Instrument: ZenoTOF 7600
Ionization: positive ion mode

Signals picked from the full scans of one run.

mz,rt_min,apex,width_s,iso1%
785.627,4.52,1.2e5,5,-
932.557,4.52,1.2e5,5,-
838.109,4.52,1.2e5,5,-
877.996,4.52,1.2e5,5,4
785.680,4.52,1.1e5,5,-
994.726,4.52,1.1e5,5,-
785.469,4.52,1.1e5,5,-
932.495,4.52,1.0e5,5,-
838.054,4.52,1.0e5,5,-
932.807,4.52,1.0e5,5,-
838.165,4.52,9.9e4,4,-
794.104,4.52,9.6e4,5,-
828.995,4.52,9.4e4,5,98
942.811,4.52,9.2e4,4,-
932.870,4.52,9.1e4,5,8
994.660,4.52,9.1e4,5,-
877.700,4.52,9.0e4,5,-
838.220,4.52,8.9e4,5,-
785.733,4.52,8.6e4,5,-
942.935,4.52,8.6e4,4,-
746.347,4.52,8.5e4,4,-
1065.708,4.52,8.3e4,5,-
794.157,4.52,8.2e4,5,-
746.297,4.52,8.2e4,5,-
887.528,4.52,8.1e4,4,-
1491.589,4.52,8.1e4,5,-
1491.688,4.52,8.0e4,5,-
887.351,4.52,8.0e4,5,-
1005.597,4.52,7.8e4,4,-
994.594,4.52,7.8e4,5,119
878.113,4.52,7.8e4,5,-
994.995,4.52,7.7e4,5,-
1065.778,4.52,7.5e4,5,-
794.263,4.52,7.3e4,5,-
877.643,4.52,7.3e4,5,8
1491.487,4.52,7.2e4,5,13
942.685,4.52,7.2e4,5,-
746.396,4.52,7.2e4,5,-
1065.922,4.52,7.2e4,3,-
793.999,4.52,7.1e4,4,-
